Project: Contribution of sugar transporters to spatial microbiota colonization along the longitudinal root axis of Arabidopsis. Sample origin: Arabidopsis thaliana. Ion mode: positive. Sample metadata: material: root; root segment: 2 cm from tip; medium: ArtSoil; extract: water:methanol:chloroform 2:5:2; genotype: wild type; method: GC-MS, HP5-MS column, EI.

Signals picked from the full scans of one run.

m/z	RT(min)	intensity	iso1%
97.107	7.42	5.4e3	13
267.014	7.42	4.3e3	-
68.065	7.42	3.9e3	-
82.081	7.42	3.1e3	-
95.090	7.42	2.3e3	-
97.106	7.42	6.1e3	11
355.088	7.42	4.5e3	38
124.130	7.42	2.7e3	-
81.073	7.42	2.4e3	-
137.139	7.42	1.9e3	-
150.062	7.43	2.7e3	-
151.045	7.44	2.0e3	-
133.049	7.44	8.6e3	-
256.084	7.44	5.3e3	21
98.014	7.44	4.9e3	-
195.016	7.44	4.8e3	15
135.001	7.44	3.9e3	-
115.010	7.44	2.0e3	-
211.040	7.44	6.4e3	20
132.041	7.45	1.9e3	-
132.042	7.47	2.1e3	-
151.072	7.47	3.0e3	-
110.027	7.52	1.4e4	7
135.052	7.52	4.5e3	-
355.089	7.52	4.2e3	-
241.072	7.52	4.1e3	-
187.099	7.52	3.9e3	12
267.014	7.52	3.8e3	-
356.092	7.52	1.9e3	-
134.154	7.52	1.9e3	14
172.092	7.55	4.0e3	-
190.112	7.55	2.3e3	-
61.025	7.55	1.4e4	-
102.075	7.55	1.4e4	-
100.013	7.55	1.2e4	-
101.061	7.55	8.5e3	-
105.068	7.55	7.9e3	-
100.059	7.55	6.0e3	-
70.026	7.55	5.9e3	-
117.053	7.55	4.8e3	-
119.041	7.55	4.5e3	-
118.054	7.55	4.3e3	-
113.032	7.55	4.1e3	-
157.069	7.55	3.7e3	-
120.078	7.55	3.7e3	-
69.963	7.55	3.5e3	-
204.120	7.55	2.7e3	-
114.027	7.55	2.7e3	-
173.093	7.55	2.4e3	-
73.380	7.55	2.3e3	-
71.984	7.55	2.1e3	-
160.102	7.55	1.8e3	-
174.118	7.55	1.8e3	-
131.047	7.55	1.3e4	-
116.053	7.55	1.1e4	-
189.098	7.55	6.6e3	-
71.032	7.55	5.5e3	-
176.102	7.55	5.5e3	-
172.094	7.55	4.2e3	-
85.029	7.55	3.5e3	-
132.445	7.55	3.5e3	-
115.070	7.55	2.0e3	-
253.060	7.57	4.6e3	-
237.030	7.57	2.1e3	-
188.102	7.59	3.3e3	-
216.098	7.59	2.9e3	-
172.072	7.59	1.9e3	-
172.070	7.60	2.4e3	-
117.078	7.60	3.3e3	-
70.080	7.61	2.9e3	-
71.089	7.61	9.9e3	-
85.105	7.61	5.5e3	-
281.066	7.62	2.6e3	-
150.061	7.62	2.2e3	-
159.128	7.64	1.9e3	-
71.089	7.67	2.9e3	-
150.062	7.67	2.3e3	-
85.105	7.67	2.0e3	14
228.078	7.68	2.4e3	-
132.041	7.71	2.0e3	-
117.078	7.76	7.8e3	-
71.088	7.76	3.3e3	-
132.049	7.76	2.1e3	-
70.080	7.76	1.8e3	-
70.024	7.80	8.1e3	-
198.039	7.80	6.5e3	-
119.054	7.80	4.7e3	-
158.071	7.80	3.1e3	-
78.102	7.80	2.6e3	-
204.029	7.80	2.6e3	-
104.036	7.80	2.2e3	-
183.041	7.80	2.1e3	-
108.031	7.80	1.3e4	-
127.029	7.80	1.3e4	-
61.014	7.80	1.1e4	-
88.024	7.80	1.0e4	-
143.021	7.80	1.0e4	9
131.076	7.80	9.8e3	-
64.015	7.80	9.8e3	-
81.001	7.80	7.0e3	-
100.027	7.80	6.6e3	-
200.081	7.80	6.4e3	17
109.020	7.80	6.0e3	-
232.054	7.80	5.9e3	15
227.068	7.80	5.0e3	-
88.060	7.80	4.6e3	-
120.039	7.80	4.3e3	-
71.034	7.80	4.0e3	-
86.042	7.80	3.9e3	-
90.023	7.80	3.1e3	-
230.210	7.80	2.8e3	-
199.071	7.80	2.7e3	-
204.018	7.80	2.6e3	-
121.040	7.80	2.4e3	-
105.030	7.80	2.3e3	-
95.037	7.80	2.3e3	-
104.004	7.80	2.3e3	-
62.005	7.80	2.1e3	-
83.029	7.80	2.0e3	-
96.011	7.80	1.9e3	-
215.157	7.81	2.3e3	-
283.064	7.84	1.4e4	-
265.034	7.84	8.7e3	-
207.043	7.84	7.3e3	18
117.040	7.84	4.7e3	-
266.034	7.84	3.1e3	-
133.046	7.84	2.9e3	-
250.001	7.84	1.8e3	-
249.001	7.84	6.5e3	-
267.032	7.84	2.4e3	-
191.013	7.84	2.2e3	-
132.046	7.85	2.0e3	-
156.056	7.85	6.1e3	12
71.089	7.86	3.0e3	-
70.080	7.86	2.0e3	-
85.105	7.86	2.1e3	-
218.122	7.87	3.0e3	-
145.127	7.87	3.1e3	-
193.113	7.90	3.0e3	19
169.040	7.91	7.7e3	-
169.040	7.95	6.3e3	-
221.096	7.95	2.0e3	-
150.064	7.95	2.0e3	-
132.048	7.95	1.8e3	-
227.125	7.96	7.1e3	17
227.127	7.96	6.2e3	-
217.083	7.96	3.1e3	-
159.128	7.99	3.2e3	-
173.067	8.04	8.5e3	-
99.042	8.04	8.0e3	-
133.050	8.04	7.8e3	-
146.088	8.04	7.8e3	-
132.041	8.04	7.4e3	-
115.010	8.04	3.3e3	-
285.061	8.04	3.2e3	18
71.993	8.04	2.4e3	-
105.024	8.04	1.9e3	-
191.012	8.04	6.8e3	-
150.061	8.04	6.1e3	-
117.031	8.04	5.6e3	-
75.107	8.04	4.9e3	-
100.025	8.04	3.6e3	-
151.052	8.04	3.1e3	15
87.036	8.04	2.8e3	-
299.080	8.04	2.7e3	-
103.009	8.04	2.6e3	-
353.109	8.04	2.5e3	-
205.028	8.04	3.4e3	-
193.006	8.04	2.2e3	-
233.111	8.04	2.0e3	-
86.046	8.07	5.3e3	-
100.060	8.07	1.9e3	-
110.027	8.07	9.9e3	-
155.051	8.07	6.9e3	-
128.039	8.08	2.2e3	-
132.048	8.09	1.8e3	-
221.096	8.10	3.8e3	-
71.089	8.11	3.2e3	-
85.105	8.11	2.7e3	10
180.092	8.15	8.8e3	20
106.070	8.15	7.5e3	-
191.103	8.15	2.6e3	-
132.042	8.15	2.1e3	-
131.093	8.15	1.0e4	-
116.071	8.15	7.6e3	-
101.046	8.15	5.9e3	14
103.060	8.15	2.5e3	-
118.070	8.15	2.5e3	-
89.046	8.16	4.8e3	-
127.066	8.16	3.0e3	-
100.080	8.16	4.2e3	-
69.072	8.17	2.8e3	-
85.105	8.17	2.2e3	-
194.085	8.19	4.6e3	15
193.078	8.19	2.3e3	-
228.076	8.20	1.8e3	-
336.062	8.20	1.3e4	18
241.060	8.20	6.2e3	-
211.015	8.20	3.2e3	-
227.045	8.20	3.1e3	-
